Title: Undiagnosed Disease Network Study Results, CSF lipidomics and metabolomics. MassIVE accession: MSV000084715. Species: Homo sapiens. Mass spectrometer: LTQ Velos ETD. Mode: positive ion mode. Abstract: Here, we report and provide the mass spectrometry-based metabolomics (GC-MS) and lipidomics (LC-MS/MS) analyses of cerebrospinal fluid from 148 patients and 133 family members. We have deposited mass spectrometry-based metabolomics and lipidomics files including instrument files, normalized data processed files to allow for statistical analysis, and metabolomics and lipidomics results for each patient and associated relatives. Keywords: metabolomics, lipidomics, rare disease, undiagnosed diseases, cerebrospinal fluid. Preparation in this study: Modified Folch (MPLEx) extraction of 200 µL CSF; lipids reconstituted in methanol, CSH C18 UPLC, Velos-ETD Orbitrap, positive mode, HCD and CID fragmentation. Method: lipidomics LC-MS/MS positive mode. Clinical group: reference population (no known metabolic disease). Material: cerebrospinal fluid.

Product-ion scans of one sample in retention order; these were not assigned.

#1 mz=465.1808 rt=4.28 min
M/Z = 331.224 377.088 387.188 408.254 409.141 433.137 433.855
INTENSITY = 4 3 62 5 58 100 3

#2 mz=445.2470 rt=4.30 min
M/Z = 237.241 285.242 293.283 320.838 353.320 357.125 363.386 365.259 385.275 387.059 399.215 401.251 409.366 413.248 427.276 428.425 429.161 429.800
INTENSITY = 15 18 9 13 10 12 11 9 26 9 10 15 32 16 100 35 46 9

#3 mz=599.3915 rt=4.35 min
M/Z = 159.020 166.162 184.171 202.172 216.097 242.129 298.200 302.228 385.283 416.239 424.328 459.263 467.378 468.329 499.321 538.321 581.486 599.388
INTENSITY = 5 5 23 3 70 2 100 32 64 41 4 3 70 2 22 5 4 69

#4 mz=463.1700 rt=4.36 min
M/Z = 275.009 351.040 407.103 463.166
INTENSITY = 9 18 100 25

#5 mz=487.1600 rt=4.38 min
M/Z = 439.921 469.225 482.021
INTENSITY = 100 18 85

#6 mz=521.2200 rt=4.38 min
M/Z = 97.992 107.004 111.855 355.229 357.964
INTENSITY = 82 77 77 78 100

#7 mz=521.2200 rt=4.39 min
M/Z = 233.047 413.959 418.086 419.210 427.345 433.187 444.288 461.148 463.290 477.216 485.239 486.803 495.874 502.413 503.283 504.382 513.033 515.025
INTENSITY = 9 14 9 14 10 12 32 61 22 22 31 10 12 10 100 70 10 27

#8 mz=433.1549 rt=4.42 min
M/Z = 147.010 321.033 347.045 377.044 377.759 387.173 388.178 396.303 397.288 414.282 415.250
INTENSITY = 3 25 5 100 3 2 3 4 2 5 2

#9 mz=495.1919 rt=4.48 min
M/Z = 369.176 439.095 439.748
INTENSITY = 15 100 4

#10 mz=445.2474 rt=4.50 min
M/Z = 115.081 200.196 211.022 217.249 234.167 315.370 329.334 336.251 347.089 367.348 385.216 387.224 388.749 409.409 427.395 428.488 429.146 436.324
INTENSITY = 20 7 13 7 13 14 11 12 34 17 24 19 15 14 100 37 29 9

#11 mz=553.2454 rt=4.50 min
M/Z = 104.928 121.078 127.101 132.143 144.995 157.002 198.027 226.962 243.221 315.728 353.069 369.182 381.766 394.808 439.129 495.192
INTENSITY = 7 5 6 6 5 6 8 7 6 7 6 16 6 6 30 100

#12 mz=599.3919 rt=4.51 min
M/Z = 159.052 166.203 184.155 202.151 216.084 242.121 298.190 302.171 385.241 416.154 459.245 467.372 499.305 500.258 543.264
INTENSITY = 3 5 58 2 33 2 100 16 22 3 4 18 41 3 2

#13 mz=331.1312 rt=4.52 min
M/Z = 83.071 101.061 174.999 181.043 227.001 231.061 275.056 313.163
INTENSITY = 13 4 77 7 9 45 100 6

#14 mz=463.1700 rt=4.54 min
M/Z = 275.009 351.040 406.128 407.103 463.166
INTENSITY = 18 22 5 100 89

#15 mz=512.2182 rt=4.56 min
M/Z = 335.308 341.294 427.080 452.201 454.265 456.170 467.280 477.308 482.083 494.365 495.240 506.112
INTENSITY = 2 3 2 6 2 5 6 4 3 20 100 3

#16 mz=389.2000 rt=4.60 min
M/Z = 175.016 176.019 177.020 231.078 232.082 233.084 276.072 277.074 331.132 332.135 333.137 389.199
INTENSITY = 11 7 6 2 5 6 5 9 4 29 100 12

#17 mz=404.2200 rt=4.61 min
M/Z = 97.068 153.162 169.103 193.175 255.031 288.820 312.324 328.179 329.328 330.259 341.362 343.710 344.372 346.068 349.022 350.276 369.206 387.055
INTENSITY = 5 4 4 4 3 5 4 4 4 4 8 4 4 4 25 4 20 100

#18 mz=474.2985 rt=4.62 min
M/Z = 255.174 330.227 387.120 397.168 411.187 414.194 415.034 421.018 425.679 426.427 430.081 438.271 439.324 455.331 456.277 457.208 467.963 474.294
INTENSITY = 8 8 99 12 12 21 15 9 10 8 9 12 39 19 44 100 27 50

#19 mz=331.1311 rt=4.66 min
M/Z = 83.034 101.119 175.023 181.023 227.059 231.077 275.053 301.123 313.238
INTENSITY = 10 5 75 8 11 46 100 3 6

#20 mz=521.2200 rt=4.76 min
M/Z = 123.131 279.106 303.197 433.317 444.373 447.297 448.225 461.233 463.359 464.263 465.202 469.263 475.409 477.039 489.314 503.239 504.303 515.525
INTENSITY = 11 11 28 15 21 15 11 57 27 25 10 22 10 20 18 100 43 92

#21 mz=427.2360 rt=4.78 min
M/Z = 185.137 203.151 269.297 283.127 287.111 295.084 297.265 315.227 327.223 339.118 353.183 367.256 369.216 381.222 383.165 391.295 409.207 410.304
INTENSITY = 38 19 34 11 12 12 24 66 11 14 13 42 15 17 14 14 100 39

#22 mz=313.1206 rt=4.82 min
M/Z = 83.096 175.009 225.209 227.006 231.130 239.147 253.239 257.041 267.241 271.244 281.258 283.127 295.124
INTENSITY = 62 23 3 7 3 2 3 100 4 2 2 3 11

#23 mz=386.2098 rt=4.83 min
M/Z = 255.153 256.116 323.086 326.259 327.169 328.128 330.183 331.254 345.030 350.377 351.287 354.305 368.336 369.217 370.406
INTENSITY = 2 3 2 3 3 4 2 2 2 6 4 7 24 100 2

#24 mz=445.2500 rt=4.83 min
M/Z = 108.874 168.115 181.085 202.860 202.962 220.973 222.256 223.094 235.097 255.121 297.136 317.128 341.020 343.333 389.015 389.137 415.721 445.250
INTENSITY = 7 8 13 8 10 18 6 8 11 11 7 10 9 8 11 58 7 100

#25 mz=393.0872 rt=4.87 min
M/Z = 337.038 375.246
INTENSITY = 100 7

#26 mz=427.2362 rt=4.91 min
M/Z = 181.064 185.166 223.271 255.166 268.203 269.263 295.207 297.178 309.210 315.269 334.013 339.239 353.331 367.202 369.160 381.405 409.254 410.357
INTENSITY = 26 50 12 20 13 56 22 15 12 100 12 24 26 50 19 21 91 61

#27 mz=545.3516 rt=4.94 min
M/Z = 169.170 355.233 369.226 387.278 415.329 483.216 485.235 486.106 487.201 488.301 489.216 501.339 503.206 509.312 510.187 513.295 527.257 528.257
INTENSITY = 23 25 21 18 29 18 83 18 34 40 100 18 19 46 19 24 87 59

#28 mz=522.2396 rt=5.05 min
M/Z = 449.110 462.222 464.169 466.271 467.154 487.274 503.599 504.477 505.212 513.186 516.100
INTENSITY = 100 3 4 13 4 2 3 18 38 2 2

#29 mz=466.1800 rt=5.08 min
M/Z = 104.107 184.074 258.111 283.228 393.088 448.284
INTENSITY = 51 100 3 3 7 14

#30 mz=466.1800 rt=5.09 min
M/Z = 104.082 184.048 448.280 449.127
INTENSITY = 14 28 100 58

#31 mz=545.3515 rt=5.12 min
M/Z = 244.977 266.766 301.095 339.081 354.957 371.247 425.132 441.227 485.242 486.210 487.240 489.241 509.280 510.177 527.310 528.430 536.325 536.933
INTENSITY = 9 5 8 8 9 7 6 9 14 9 17 80 6 10 50 22 100 15

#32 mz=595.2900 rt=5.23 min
M/Z = 121.028 133.087 177.112 409.109 425.116 481.177 539.230 595.293
INTENSITY = 3 2 2 4 12 100 36 4

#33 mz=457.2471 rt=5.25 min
M/Z = 98.097 126.868 134.180 136.043 156.139 157.142 177.031 189.032 213.009 263.299 325.161 331.086 341.104 372.165 401.031 415.876 424.867 457.249
INTENSITY = 5 2 2 4 66 8 3 5 100 2 6 3 2 3 7 3 3 8

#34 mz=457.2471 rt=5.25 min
M/Z = 123.105 156.191 211.079 212.935 309.072 325.153 327.177 369.196 397.085 399.189 400.456 401.125 411.316 413.175 421.220 438.468 439.326 440.225
INTENSITY = 16 80 15 100 16 24 19 22 55 38 15 42 19 40 35 39 99 41

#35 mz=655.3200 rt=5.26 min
M/Z = 181.027 283.110 313.121 369.184 487.129 543.192 599.255 655.318
INTENSITY = 2 4 10 24 4 57 100 56

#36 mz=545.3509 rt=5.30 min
M/Z = 322.682 357.198 429.273 432.375 433.212 444.377 449.865 478.087 487.281 489.101 503.251 510.201 527.448 528.320 536.318 536.920 539.449 545.355
INTENSITY = 13 11 15 15 11 10 10 49 14 30 18 12 34 21 100 25 19 55

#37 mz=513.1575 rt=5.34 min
M/Z = 177.032 189.032 213.009 245.095 401.033 457.096 513.159
INTENSITY = 5 4 100 7 13 69 10

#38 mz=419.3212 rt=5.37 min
M/Z = 133.084 134.091 149.079 150.086 162.111 163.117 190.084 191.090 191.111 192.096 208.117 209.123 372.310 373.316
INTENSITY = 4 3 3 2 22 46 6 90 2 100 4 66 4 8

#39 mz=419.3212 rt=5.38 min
M/Z = 162.121 163.121 190.040 191.052 192.097 208.204 209.072 372.307 373.331 400.362 401.299
INTENSITY = 3 6 2 14 13 10 100 7 11 19 27

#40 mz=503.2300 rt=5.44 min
M/Z = 135.117 165.031 217.099 297.126 315.137 353.189 371.199 391.108 446.158 447.171 503.233
INTENSITY = 1 1 22 1 1 8 2 1 1 29 100

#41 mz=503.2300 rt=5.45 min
M/Z = 217.133 353.185 446.312 447.185 485.207 486.271 503.230
INTENSITY = 14 10 3 100 5 4 44

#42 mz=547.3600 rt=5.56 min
M/Z = 387.288 446.972 459.309 475.211 486.480 487.299 488.253 489.327 501.235 503.204 511.495 515.365 528.517 529.371 530.449 538.110 538.913 541.050
INTENSITY = 5 5 7 6 6 56 22 9 6 11 6 8 6 100 100 35 15 8

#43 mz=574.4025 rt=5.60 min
M/Z = 416.191 431.421 486.374 487.387 488.421 497.457 514.109 515.162 516.343 518.251 524.991 529.299 539.291 542.417 548.231 556.370 557.458 565.259
INTENSITY = 5 4 5 7 5 12 12 5 9 4 9 6 15 7 7 100 76 11

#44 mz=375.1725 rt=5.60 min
M/Z = 263.048 319.110 375.174
INTENSITY = 48 100 61

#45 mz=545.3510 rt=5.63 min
M/Z = 208.782 232.923 237.176 239.254 257.257 293.995 299.095 301.786 313.125 387.352 395.252 445.300 474.836 485.399 486.190 526.428 527.360 528.127
INTENSITY = 23 27 34 48 29 78 50 18 21 69 40 100 86 26 45 74 45 46

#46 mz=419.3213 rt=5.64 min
M/Z = 133.085 134.091 150.086 162.111 163.117 190.084 190.106 191.090 191.112 192.096 208.117 209.123 372.310 373.316
INTENSITY = 4 3 2 22 44 6 2 89 2 100 3 64 4 8

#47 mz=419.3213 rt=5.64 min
M/Z = 162.140 163.151 191.126 192.115 208.233 209.127 372.358 373.365 400.361 401.341
INTENSITY = 3 6 14 12 11 100 6 10 18 27

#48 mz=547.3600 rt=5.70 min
M/Z = 431.254 470.230 475.040 475.782 485.741 487.201 488.276 489.229 511.394 529.257 530.374 538.188 538.806 541.505
INTENSITY = 2 2 11 3 3 29 10 2 4 29 33 100 24 2

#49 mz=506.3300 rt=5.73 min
M/Z = 131.062 140.059 193.196 227.979 230.874 294.308 323.863 375.173 376.177 377.179 415.045 431.232 432.239 433.242 488.951 489.306
INTENSITY = 2 2 2 3 3 3 2 8 52 86 3 4 30 100 8 64

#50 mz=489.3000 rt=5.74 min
M/Z = 192.909 280.002 289.930 319.110 320.113 321.116 375.169 376.177 377.180 404.991 432.236 433.243 438.944 476.967
INTENSITY = 2 2 2 6 17 18 13 70 100 2 3 17 2 2

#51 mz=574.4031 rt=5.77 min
M/Z = 417.312 419.429 451.488 452.431 487.353 497.414 512.496 514.174 517.289 519.155 521.134 524.726 529.165 539.328 556.374 557.407 565.560 574.411
INTENSITY = 4 3 4 6 5 6 4 7 4 3 4 4 7 10 100 62 4 30

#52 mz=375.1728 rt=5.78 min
M/Z = 263.048 319.111 375.174
INTENSITY = 47 100 60

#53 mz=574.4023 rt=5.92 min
M/Z = 369.358 420.375 451.407 487.434 488.356 497.347 498.913 502.842 514.265 519.265 529.237 531.261 537.388 539.300 555.754 556.425 557.231 565.677
INTENSITY = 16 16 19 78 44 21 22 14 14 20 14 19 23 46 24 50 100 32

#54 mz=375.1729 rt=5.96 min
M/Z = 263.048 319.110 375.174
INTENSITY = 71 100 38

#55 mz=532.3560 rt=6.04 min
M/Z = 431.181 487.224 487.845 514.682 515.349
INTENSITY = 24 100 3 2 29

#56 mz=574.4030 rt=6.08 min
M/Z = 421.060 466.978 469.051 472.739 481.129 481.969 485.192 497.450 514.281 515.402 516.479 531.352 539.286 544.207 556.337 557.291 564.786 565.553
INTENSITY = 7 11 6 9 100 36 5 13 12 10 9 9 23 6 17 33 5 18

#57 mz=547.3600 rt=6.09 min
M/Z = 225.204 237.279 361.105 459.333 471.239 475.182 487.190 488.219 489.340 503.106 504.086 511.238 512.347 518.587 529.268 530.341 530.989 538.420
INTENSITY = 5 6 5 5 4 8 36 15 10 9 4 6 7 7 55 100 4 24

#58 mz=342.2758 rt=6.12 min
M/Z = 90.110 132.075 296.281 324.250 324.984
INTENSITY = 4 100 21 41 3

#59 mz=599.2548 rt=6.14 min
M/Z = 175.016 181.027 227.048 231.079 257.058 283.110 313.121 331.132 369.184 487.129 543.192 599.255
INTENSITY = 3 5 5 2 3 10 52 2 19 18 100 34

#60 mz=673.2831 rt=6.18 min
M/Z = 198.993 331.087 387.150 505.095 561.158 617.221 673.284
INTENSITY = 6 17 20 23 100 69 14
